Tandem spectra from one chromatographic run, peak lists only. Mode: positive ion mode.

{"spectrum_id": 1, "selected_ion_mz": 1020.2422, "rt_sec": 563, "mz": [101.0705, 237.0767, 285.0047, 286.0091, 299.0636, 300.0765, 429.0820, 1017.2763, 1018.2678, 1020.2397], "relInt": [9, 14, 8, 6, 7, 7, 6, 17, 14, 100]}

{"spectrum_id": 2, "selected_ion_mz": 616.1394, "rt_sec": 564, "mz": [239.0965, 240.0961, 241.0935, 287.0056, 301.0588, 355.0713, 356.0702, 357.0676, 358.0675, 616.1404], "relInt": [13, 13, 14, 13, 16, 14, 28, 47, 48, 100]}

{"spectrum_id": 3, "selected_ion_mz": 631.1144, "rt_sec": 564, "mz": [123.0412, 127.1112, 225.0563, 297.1211, 299.0473, 356.0725, 629.2142, 629.5469, 629.5902, 631.1122], "relInt": [2, 2, 2, 2, 2, 2, 5, 5, 2, 100]}

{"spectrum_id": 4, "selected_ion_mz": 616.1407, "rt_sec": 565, "mz": [239.0948, 241.0923, 301.0617, 355.0698, 356.0717, 357.0680, 358.0687, 359.0646, 613.1840, 616.1404], "relInt": [8, 10, 10, 11, 15, 34, 29, 8, 9, 100]}

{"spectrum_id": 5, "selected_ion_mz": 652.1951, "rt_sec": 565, "mz": [149.0445, 167.0555, 239.0966, 266.9995, 285.0101, 299.0616, 355.0703, 356.0715, 357.0671, 418.9950], "relInt": [24, 18, 36, 19, 47, 37, 100, 29, 15, 16]}

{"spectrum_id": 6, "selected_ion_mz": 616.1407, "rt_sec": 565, "mz": [149.0448, 287.0102, 300.0644, 301.0597, 355.0694, 356.0704, 357.0685, 358.0699, 359.0661, 616.1406], "relInt": [8, 7, 6, 8, 7, 13, 20, 15, 6, 100]}

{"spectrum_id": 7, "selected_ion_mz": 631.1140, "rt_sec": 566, "mz": [140.9032, 158.9580, 194.0045, 207.0253, 225.0409, 226.0445, 228.9648, 341.0343, 520.8174, 631.1145], "relInt": [1, 2, 1, 1, 3, 1, 1, 1, 1, 100]}

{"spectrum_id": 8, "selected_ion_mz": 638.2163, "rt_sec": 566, "mz": [150.0458, 167.0538, 300.0594, 344.9708, 400.9985, 402.9552, 474.9775, 489.0573, 635.1147, 636.1119], "relInt": [23, 16, 18, 19, 17, 22, 25, 34, 100, 52]}

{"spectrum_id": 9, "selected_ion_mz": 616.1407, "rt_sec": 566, "mz": [149.0445, 241.0927, 300.0610, 301.0588, 355.0709, 356.0710, 357.0691, 358.0677, 613.1821, 616.1409], "relInt": [9, 8, 8, 12, 9, 18, 28, 26, 8, 100]}

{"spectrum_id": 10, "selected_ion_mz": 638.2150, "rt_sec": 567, "mz": [149.0437, 223.0656, 239.0934, 281.0503, 299.0580, 344.9691, 355.0685, 418.9988, 635.1075, 636.1106], "relInt": [23, 26, 25, 25, 24, 22, 25, 28, 100, 44]}

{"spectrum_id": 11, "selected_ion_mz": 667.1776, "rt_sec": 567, "mz": [149.0451, 225.0428, 239.0931, 266.9988, 285.0107, 299.0567, 355.0675, 359.0254, 429.0920, 431.0845], "relInt": [38, 60, 35, 26, 33, 53, 87, 100, 93, 35]}

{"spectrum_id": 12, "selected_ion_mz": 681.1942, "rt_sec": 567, "mz": [163.0614, 181.0698, 223.0627, 225.0422, 237.0792, 238.0808, 239.0915, 299.0639, 311.0995, 355.0718], "relInt": [12, 7, 7, 6, 100, 15, 7, 9, 8, 7]}

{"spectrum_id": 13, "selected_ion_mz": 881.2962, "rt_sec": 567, "mz": [91.0582, 101.0715, 355.0677, 737.1959, 878.2403, 878.3203, 879.2229, 879.3020, 879.3630, 881.2903], "relInt": [6, 6, 7, 6, 9, 8, 7, 19, 9, 100]}

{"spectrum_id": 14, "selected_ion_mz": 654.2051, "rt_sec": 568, "mz": [223.0627, 225.0440, 239.0952, 267.0008, 285.0094, 297.0847, 299.0625, 300.0625, 355.0699, 356.0713], "relInt": [41, 35, 20, 21, 26, 25, 61, 24, 100, 33]}

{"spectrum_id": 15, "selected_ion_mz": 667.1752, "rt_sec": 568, "mz": [147.0647, 149.0441, 167.0551, 225.0482, 283.0345, 355.0719, 359.0276, 429.0899, 430.0905, 431.0842], "relInt": [48, 48, 41, 60, 31, 100, 83, 94, 64, 37]}

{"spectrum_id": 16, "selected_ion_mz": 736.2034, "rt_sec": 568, "mz": [207.0719, 223.0669, 224.0658, 225.0442, 237.0794, 238.0788, 239.0773, 240.0755, 733.2313, 736.2004], "relInt": [10, 14, 9, 9, 100, 39, 57, 16, 9, 85]}

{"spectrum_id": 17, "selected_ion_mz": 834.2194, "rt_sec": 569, "mz": [223.0641, 225.0430, 285.0092, 297.0837, 299.0619, 355.0692, 371.1019, 372.1022, 429.0874, 445.1190], "relInt": [35, 38, 24, 21, 47, 47, 100, 31, 22, 31]}

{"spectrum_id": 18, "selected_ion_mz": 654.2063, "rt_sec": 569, "mz": [223.0652, 225.0430, 239.0947, 285.0077, 299.0603, 300.0645, 355.0693, 356.0742, 357.0696, 419.0002], "relInt": [22, 35, 27, 21, 39, 22, 100, 46, 25, 21]}

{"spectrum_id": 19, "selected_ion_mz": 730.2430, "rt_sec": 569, "mz": [207.0689, 223.0630, 225.0398, 237.0771, 238.0820, 239.0776, 311.0973, 727.2156, 727.2784, 728.2860], "relInt": [12, 18, 19, 100, 42, 12, 12, 15, 29, 22]}

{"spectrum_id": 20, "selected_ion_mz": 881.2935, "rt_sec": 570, "mz": [299.0657, 355.0756, 359.0263, 371.1000, 373.1017, 877.3196, 878.2993, 879.2419, 879.3115, 881.2910], "relInt": [9, 11, 8, 9, 7, 7, 8, 6, 7, 100]}

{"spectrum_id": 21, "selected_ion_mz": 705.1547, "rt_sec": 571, "mz": [207.0672, 237.0782, 238.0788, 239.0732, 239.0910, 429.0885, 430.0912, 431.0884, 703.2087, 705.1495], "relInt": [12, 29, 17, 11, 9, 13, 10, 8, 12, 100]}

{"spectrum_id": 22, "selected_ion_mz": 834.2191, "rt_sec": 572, "mz": [207.0323, 223.0635, 225.0430, 285.0094, 297.0824, 299.0622, 355.0699, 371.1013, 372.1016, 445.1220], "relInt": [24, 47, 73, 41, 27, 83, 66, 100, 34, 30]}

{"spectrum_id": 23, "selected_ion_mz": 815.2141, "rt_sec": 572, "mz": [149.0451, 167.0548, 225.0435, 239.0953, 281.0539, 285.0121, 299.0614, 355.0695, 356.0704, 359.0266], "relInt": [36, 23, 34, 53, 22, 30, 71, 100, 38, 20]}

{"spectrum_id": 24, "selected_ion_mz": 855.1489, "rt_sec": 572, "mz": [225.0430, 239.0947, 287.0070, 299.0619, 355.0729, 851.2817, 852.2715, 852.3115, 853.2405, 855.1461], "relInt": [17, 37, 14, 22, 34, 40, 33, 31, 52, 100]}

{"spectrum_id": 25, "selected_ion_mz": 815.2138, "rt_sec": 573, "mz": [149.0455, 167.0550, 225.0424, 239.0950, 266.9988, 285.0107, 299.0616, 355.0701, 356.0713, 359.0278], "relInt": [32, 25, 31, 48, 21, 30, 66, 100, 31, 23]}

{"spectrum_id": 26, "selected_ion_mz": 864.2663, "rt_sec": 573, "mz": [223.0638, 225.0428, 237.0795, 285.0095, 299.0614, 355.0702, 359.0298, 371.1011, 372.1019, 445.1209], "relInt": [25, 30, 100, 40, 50, 62, 24, 64, 22, 36]}

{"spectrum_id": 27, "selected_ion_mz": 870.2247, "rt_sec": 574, "mz": [225.0439, 237.0797, 238.0802, 239.0794, 299.0623, 355.0705, 357.0679, 371.1016, 373.1006, 870.2250], "relInt": [30, 73, 27, 27, 35, 28, 33, 31, 31, 100]}

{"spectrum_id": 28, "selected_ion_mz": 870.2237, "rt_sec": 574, "mz": [225.0442, 237.0803, 238.0808, 239.0799, 299.0625, 355.0710, 357.0684, 371.1022, 373.0996, 870.2227], "relInt": [19, 34, 15, 15, 23, 20, 16, 20, 18, 100]}

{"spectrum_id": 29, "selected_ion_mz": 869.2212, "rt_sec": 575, "mz": [225.0431, 237.0784, 299.0638, 355.0685, 356.0720, 357.0697, 371.1007, 372.1040, 373.0998, 869.2227], "relInt": [24, 77, 32, 43, 25, 27, 44, 31, 24, 100]}

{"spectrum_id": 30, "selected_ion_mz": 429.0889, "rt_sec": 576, "mz": [91.0588, 151.0489, 167.0584, 225.0444, 341.0165, 359.0244, 360.0283, 361.0407, 427.3073, 429.0906], "relInt": [20, 15, 16, 16, 16, 100, 53, 20, 18, 44]}

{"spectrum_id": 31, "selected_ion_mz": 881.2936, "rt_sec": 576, "mz": [225.0401, 285.0069, 299.0642, 355.0703, 356.0738, 371.1011, 372.0987, 373.0999, 879.3064, 881.2935], "relInt": [16, 15, 21, 41, 15, 24, 10, 16, 17, 100]}

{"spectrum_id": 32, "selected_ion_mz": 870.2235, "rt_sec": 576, "mz": [225.0431, 237.0811, 299.0614, 311.0982, 355.0671, 372.1057, 866.2898, 867.2424, 867.2910, 870.2141], "relInt": [24, 55, 22, 18, 29, 20, 23, 18, 33, 100]}

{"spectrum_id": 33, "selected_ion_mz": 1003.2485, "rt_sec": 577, "mz": [225.0435, 285.0109, 299.0628, 355.0712, 356.0692, 371.1014, 372.1030, 373.1010, 1000.2578, 1003.2457], "relInt": [13, 15, 19, 22, 14, 28, 18, 13, 10, 100]}

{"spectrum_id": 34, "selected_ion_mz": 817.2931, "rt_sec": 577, "mz": [149.0449, 225.0427, 239.0968, 266.9995, 285.0056, 299.0592, 355.0735, 359.0273, 503.1033, 817.2994], "relInt": [33, 34, 31, 20, 27, 46, 48, 21, 23, 100]}

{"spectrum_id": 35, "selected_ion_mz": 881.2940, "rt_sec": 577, "mz": [167.0581, 266.9969, 285.0105, 355.0739, 356.0690, 371.1086, 418.9952, 877.3073, 879.2906, 881.2946], "relInt": [13, 12, 15, 29, 14, 23, 15, 14, 20, 100]}

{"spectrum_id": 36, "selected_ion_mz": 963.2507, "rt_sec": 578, "mz": [149.0451, 225.0430, 239.0946, 281.0511, 299.0617, 355.0710, 359.0275, 429.0888, 430.0900, 503.1068], "relInt": [35, 50, 80, 31, 100, 69, 37, 75, 25, 39]}

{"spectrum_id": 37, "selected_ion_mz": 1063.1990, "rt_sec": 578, "mz": [1003.2441, 1004.2448, 1005.2503, 1006.2415, 1007.2526, 1008.2446, 1061.2128, 1061.2803, 1061.3134, 1063.2042], "relInt": [100, 81, 64, 40, 21, 18, 15, 13, 12, 43]}

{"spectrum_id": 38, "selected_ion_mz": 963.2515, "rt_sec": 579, "mz": [149.0448, 167.0555, 221.0837, 225.0432, 239.0950, 299.0616, 355.0695, 359.0279, 429.0885, 503.1078], "relInt": [45, 29, 32, 47, 69, 100, 60, 44, 54, 34]}

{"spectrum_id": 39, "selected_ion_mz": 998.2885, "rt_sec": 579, "mz": [225.0426, 266.9987, 285.0097, 299.0618, 355.0702, 359.0294, 371.1010, 372.1019, 429.0880, 445.1197], "relInt": [40, 26, 48, 60, 76, 39, 100, 34, 30, 47]}

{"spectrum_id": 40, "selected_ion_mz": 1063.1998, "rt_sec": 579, "mz": [80.0515, 87.0561, 1003.2396, 1004.2391, 1005.2457, 1006.2405, 1007.2419, 1061.2018, 1061.2992, 1063.2046], "relInt": [9, 8, 100, 88, 69, 53, 24, 22, 9, 37]}

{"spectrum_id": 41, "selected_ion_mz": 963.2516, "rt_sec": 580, "mz": [149.0447, 167.0555, 225.0425, 239.0951, 281.0506, 299.0619, 355.0702, 359.0279, 429.0895, 503.1077], "relInt": [49, 36, 55, 73, 35, 100, 59, 50, 62, 37]}

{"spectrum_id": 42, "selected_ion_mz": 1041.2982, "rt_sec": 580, "mz": [149.0443, 167.0543, 285.0087, 299.0625, 355.0693, 356.0718, 359.0268, 371.0997, 429.0890, 445.1197], "relInt": [36, 33, 75, 97, 100, 34, 57, 94, 56, 57]}

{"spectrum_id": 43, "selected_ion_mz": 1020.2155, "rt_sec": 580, "mz": [149.0437, 225.0426, 239.0953, 299.0616, 355.0690, 359.0251, 429.0884, 430.0813, 503.1067, 1020.2202], "relInt": [31, 48, 64, 66, 58, 33, 55, 38, 33, 100]}

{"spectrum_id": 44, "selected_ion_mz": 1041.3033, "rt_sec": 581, "mz": [281.0500, 285.0088, 299.0634, 355.0684, 356.0729, 359.0293, 371.1007, 372.1008, 429.0860, 445.1216], "relInt": [40, 57, 88, 93, 39, 76, 100, 49, 39, 58]}

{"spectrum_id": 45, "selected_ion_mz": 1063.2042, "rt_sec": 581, "mz": [80.9472, 83.0595, 1003.2424, 1004.2408, 1005.2404, 1006.2387, 1007.2441, 1061.2123, 1061.3082, 1063.2058], "relInt": [22, 10, 100, 91, 91, 52, 32, 32, 14, 85]}

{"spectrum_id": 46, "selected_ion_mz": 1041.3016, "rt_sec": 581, "mz": [239.0971, 285.0073, 299.0653, 355.0701, 356.0705, 359.0295, 371.1016, 372.1051, 429.0890, 445.1204], "relInt": [43, 32, 46, 100, 30, 60, 67, 33, 33, 53]}

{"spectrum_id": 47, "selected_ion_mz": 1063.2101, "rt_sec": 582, "mz": [87.0566, 356.0692, 372.1041, 1003.2410, 1004.2449, 1005.2476, 1006.2353, 1061.1958, 1061.2932, 1063.2124], "relInt": [7, 7, 6, 32, 24, 25, 9, 15, 12, 100]}

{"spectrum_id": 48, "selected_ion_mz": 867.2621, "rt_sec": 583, "mz": [237.0732, 299.0612, 355.0696, 359.0296, 429.0926, 863.3038, 864.2429, 864.3185, 865.2924, 867.2610], "relInt": [12, 15, 8, 8, 7, 15, 8, 13, 38, 100]}

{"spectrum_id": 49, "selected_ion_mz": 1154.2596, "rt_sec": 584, "mz": [297.0822, 299.0641, 355.0740, 357.0613, 371.0959, 372.0969, 373.0933, 431.0895, 1152.3198, 1154.2590], "relInt": [3, 3, 2, 2, 3, 2, 1, 2, 2, 100]}

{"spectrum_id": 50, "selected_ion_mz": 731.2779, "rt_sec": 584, "mz": [344.9799, 345.9807, 402.9769, 420.0013, 420.9948, 490.0522, 491.0500, 492.0570, 507.0830, 731.2758], "relInt": [15, 12, 14, 12, 20, 12, 17, 20, 23, 100]}

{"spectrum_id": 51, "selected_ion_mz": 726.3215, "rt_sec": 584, "mz": [344.9744, 345.9785, 400.9850, 415.0356, 418.9924, 489.0578, 490.0586, 505.0860, 506.0862, 507.0875], "relInt": [81, 30, 78, 85, 76, 100, 50, 82, 41, 28]}

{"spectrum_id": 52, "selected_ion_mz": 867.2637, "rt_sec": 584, "mz": [101.0701, 299.0574, 355.0783, 359.0344, 431.0923, 863.2418, 863.3295, 864.2773, 865.2888, 867.2615], "relInt": [8, 10, 9, 7, 7, 8, 15, 14, 19, 100]}

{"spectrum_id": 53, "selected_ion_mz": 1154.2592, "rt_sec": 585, "mz": [207.0294, 223.0629, 225.0495, 355.0707, 371.1055, 373.0971, 429.0824, 445.1104, 447.1145, 1154.2600], "relInt": [2, 3, 2, 2, 3, 4, 2, 2, 2, 100]}

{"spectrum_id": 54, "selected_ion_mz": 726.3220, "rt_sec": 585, "mz": [149.0438, 326.9639, 344.9791, 400.9866, 415.0395, 418.9983, 489.0540, 490.0487, 505.0880, 506.0906], "relInt": [53, 34, 77, 55, 39, 58, 100, 34, 67, 39]}

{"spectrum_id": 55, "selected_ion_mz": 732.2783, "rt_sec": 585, "mz": [149.0470, 344.9749, 347.9708, 419.9976, 491.0596, 492.0584, 673.2212, 729.2767, 730.3002, 732.2765], "relInt": [27, 16, 23, 18, 27, 21, 21, 29, 17, 100]}

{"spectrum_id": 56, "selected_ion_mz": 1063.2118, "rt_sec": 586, "mz": [149.0459, 285.0159, 299.0632, 355.0680, 356.0623, 1003.2424, 1004.2444, 1005.2415, 1061.3016, 1063.2128], "relInt": [7, 8, 8, 7, 7, 9, 7, 9, 11, 100]}

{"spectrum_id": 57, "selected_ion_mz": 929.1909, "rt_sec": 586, "mz": [101.0700, 225.0419, 359.0274, 637.0966, 925.2716, 925.3267, 926.3175, 927.2256, 927.3109, 929.1907], "relInt": [15, 10, 9, 9, 25, 33, 38, 44, 30, 100]}

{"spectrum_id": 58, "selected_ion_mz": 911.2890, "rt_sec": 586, "mz": [101.0713, 147.0670, 225.0433, 355.0633, 462.9451, 907.3221, 908.3015, 909.2656, 909.3102, 911.2776], "relInt": [16, 9, 11, 9, 9, 30, 29, 14, 26, 100]}

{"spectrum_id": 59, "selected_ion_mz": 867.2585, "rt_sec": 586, "mz": [285.0150, 300.0618, 863.2313, 863.2990, 864.2327, 864.2891, 864.3463, 865.2272, 865.2911, 867.2610], "relInt": [13, 16, 48, 15, 50, 30, 20, 62, 33, 100]}

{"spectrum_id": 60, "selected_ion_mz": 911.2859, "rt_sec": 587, "mz": [167.0568, 225.0432, 270.9890, 285.0057, 344.9740, 355.0638, 907.2894, 908.2959, 909.2992, 911.2844], "relInt": [7, 6, 4, 5, 4, 6, 18, 24, 26, 100]}

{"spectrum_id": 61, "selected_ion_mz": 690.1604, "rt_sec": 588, "mz": [225.0425, 227.0415, 357.0663, 361.0275, 430.0914, 431.0896, 432.0877, 433.0840, 687.1964, 690.1605], "relInt": [21, 16, 28, 18, 18, 34, 30, 20, 18, 100]}

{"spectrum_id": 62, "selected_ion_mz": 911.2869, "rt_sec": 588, "mz": [150.0517, 429.0898, 639.1116, 728.1528, 852.2294, 907.1736, 907.2932, 908.2962, 909.2886, 911.2856], "relInt": [3, 3, 4, 4, 4, 4, 40, 68, 67, 100]}

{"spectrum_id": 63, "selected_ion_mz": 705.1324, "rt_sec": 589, "mz": [109.1024, 111.1202, 195.9740, 216.0019, 223.0688, 264.8507, 317.8786, 402.9623, 597.9712, 705.1299], "relInt": [5, 3, 3, 3, 5, 3, 3, 4, 5, 100]}

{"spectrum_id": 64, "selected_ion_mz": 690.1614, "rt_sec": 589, "mz": [225.0438, 239.0951, 299.0624, 357.0710, 361.0287, 430.0891, 431.0870, 432.0878, 687.2081, 690.1610], "relInt": [13, 10, 9, 13, 11, 13, 25, 26, 13, 100]}

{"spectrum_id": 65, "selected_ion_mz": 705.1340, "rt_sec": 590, "mz": [109.1000, 128.1154, 225.0487, 265.1147, 295.8909, 340.8925, 413.1856, 534.1214, 702.2122, 705.1342], "relInt": [3, 2, 3, 2, 2, 2, 1, 2, 2, 100]}

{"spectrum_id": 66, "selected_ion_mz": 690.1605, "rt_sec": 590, "mz": [225.0435, 239.0948, 356.0707, 357.0683, 361.0292, 430.0907, 431.0884, 432.0868, 687.2010, 690.1609], "relInt": [8, 7, 7, 8, 9, 11, 20, 18, 8, 100]}

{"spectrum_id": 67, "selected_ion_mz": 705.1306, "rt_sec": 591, "mz": [87.9796, 106.9642, 239.1003, 382.8797, 479.9110, 628.9507, 702.2104, 703.1975, 703.2371, 705.1315], "relInt": [1, 1, 1, 1, 1, 1, 2, 2, 3, 100]}

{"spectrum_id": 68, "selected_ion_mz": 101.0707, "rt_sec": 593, "mz": [82.0636, 101.0695], "relInt": [9, 100]}

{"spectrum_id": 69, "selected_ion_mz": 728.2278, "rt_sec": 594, "mz": [223.0638, 224.0665, 225.0438, 297.0820, 299.0623, 355.0701, 371.1003, 372.1039, 429.0901, 430.0932], "relInt": [76, 29, 66, 54, 73, 100, 91, 34, 65, 36]}

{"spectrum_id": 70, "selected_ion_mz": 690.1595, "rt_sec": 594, "mz": [149.0456, 225.0431, 241.0931, 357.0685, 430.0916, 431.0885, 432.0891, 433.0823, 687.1998, 690.1566], "relInt": [34, 29, 28, 31, 28, 65, 44, 27, 36, 100]}

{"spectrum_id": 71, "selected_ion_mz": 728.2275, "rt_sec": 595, "mz": [223.0647, 225.0435, 285.0095, 297.0830, 299.0616, 355.0695, 359.0288, 371.1005, 372.1004, 429.0908], "relInt": [58, 63, 25, 35, 95, 100, 25, 80, 27, 47]}

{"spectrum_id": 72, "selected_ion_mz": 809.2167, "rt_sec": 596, "mz": [207.0687, 223.0673, 224.0646, 225.0596, 237.0786, 238.0790, 239.0770, 240.0775, 311.0964, 809.2180], "relInt": [4, 9, 7, 6, 100, 43, 19, 5, 5, 70]}

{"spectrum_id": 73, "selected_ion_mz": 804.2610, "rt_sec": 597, "mz": [207.0683, 223.0631, 224.0636, 225.0451, 225.0828, 237.0795, 238.0800, 239.0760, 311.0988, 312.1011], "relInt": [4, 6, 2, 3, 2, 100, 19, 9, 3, 2]}

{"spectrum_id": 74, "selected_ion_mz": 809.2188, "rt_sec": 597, "mz": [181.0706, 223.0611, 224.0616, 237.0791, 238.0811, 239.0779, 240.0768, 311.0985, 312.1025, 809.2189], "relInt": [4, 4, 6, 100, 55, 31, 7, 5, 6, 74]}

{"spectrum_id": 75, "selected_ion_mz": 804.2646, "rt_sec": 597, "mz": [163.0565, 207.0704, 223.0628, 224.0604, 237.0795, 238.0809, 239.0769, 240.0789, 311.0993, 804.2637], "relInt": [2, 4, 6, 2, 100, 20, 10, 3, 6, 2]}

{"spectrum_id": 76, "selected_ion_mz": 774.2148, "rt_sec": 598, "mz": [101.0708, 149.0471, 223.0657, 225.0436, 237.0798, 238.0845, 239.0782, 299.0575, 429.0885, 772.3093], "relInt": [7, 5, 7, 4, 100, 13, 10, 5, 4, 7]}

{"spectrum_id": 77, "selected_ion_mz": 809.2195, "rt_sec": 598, "mz": [207.0689, 223.0679, 237.0790, 238.0799, 239.0781, 240.0822, 299.0609, 311.1050, 313.1058, 809.2183], "relInt": [4, 5, 85, 33, 26, 5, 3, 7, 2, 100]}

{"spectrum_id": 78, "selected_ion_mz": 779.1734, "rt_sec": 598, "mz": [207.0656, 223.0630, 225.0502, 237.0790, 238.0814, 239.0774, 240.0788, 281.0499, 430.0866, 779.1700], "relInt": [5, 5, 5, 74, 26, 13, 10, 6, 6, 100]}

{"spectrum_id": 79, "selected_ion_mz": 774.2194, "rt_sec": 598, "mz": [101.0709, 181.0708, 223.0618, 225.0416, 237.0801, 238.0809, 239.0775, 299.0619, 359.0250, 771.3135], "relInt": [19, 5, 6, 7, 100, 20, 15, 7, 4, 6]}

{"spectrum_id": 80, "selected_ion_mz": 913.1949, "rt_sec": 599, "mz": [225.0408, 299.0662, 355.0735, 356.0781, 371.1014, 372.1037, 373.1021, 430.0894, 911.2888, 913.1946], "relInt": [4, 5, 5, 4, 5, 6, 4, 4, 5, 100]}

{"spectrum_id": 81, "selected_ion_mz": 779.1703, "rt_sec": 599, "mz": [149.0443, 237.0806, 238.0799, 239.0790, 287.0110, 317.8745, 355.0771, 776.2072, 777.2215, 779.1697], "relInt": [10, 69, 35, 26, 10, 10, 9, 16, 11, 100]}

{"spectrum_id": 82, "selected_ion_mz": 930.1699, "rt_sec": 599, "mz": [193.9938, 195.9708, 226.9543, 235.9591, 318.1907, 788.2720, 789.7967, 927.2200, 928.2625, 930.1649], "relInt": [6, 8, 4, 6, 8, 4, 4, 4, 5, 100]}

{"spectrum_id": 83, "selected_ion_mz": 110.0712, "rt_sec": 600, "mz": [97.0108, 110.0717], "relInt": [4, 100]}

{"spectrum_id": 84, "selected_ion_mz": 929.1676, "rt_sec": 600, "mz": [148.0883, 158.9617, 217.9500, 226.9489, 235.9652, 320.8502, 693.8734, 904.9604, 927.2632, 929.1650], "relInt": [4, 4, 4, 21, 4, 4, 4, 4, 5, 100]}

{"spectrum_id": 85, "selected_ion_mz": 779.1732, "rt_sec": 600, "mz": [225.0645, 226.9533, 237.0783, 238.0814, 239.0784, 240.0783, 299.0703, 505.1097, 776.2146, 779.1695], "relInt": [15, 37, 100, 41, 25, 12, 16, 13, 17, 63]}

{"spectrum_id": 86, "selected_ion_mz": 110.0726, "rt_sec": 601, "mz": [79.0002, 79.9997, 87.0060, 88.0051, 89.0053, 96.0091, 97.0110, 98.0117, 106.0149, 110.0707], "relInt": [20, 6, 42, 100, 13, 6, 64, 9, 30, 47]}

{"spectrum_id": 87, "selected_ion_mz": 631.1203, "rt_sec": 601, "mz": [80.9507, 89.0587, 171.8850, 219.1262, 231.0037, 299.9271, 314.0021, 564.6830, 629.2186, 631.1171], "relInt": [3, 3, 3, 4, 3, 4, 3, 3, 3, 100]}

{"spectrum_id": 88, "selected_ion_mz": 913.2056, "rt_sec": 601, "mz": [267.9987, 285.0121, 297.0835, 299.0638, 355.0734, 356.0792, 371.1048, 372.1098, 446.1301, 913.2028], "relInt": [22, 25, 23, 33, 30, 23, 56, 29, 22, 100]}

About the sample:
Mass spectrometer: maXis
Run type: blank
Method: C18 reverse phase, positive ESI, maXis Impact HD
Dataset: HMP cultures full set
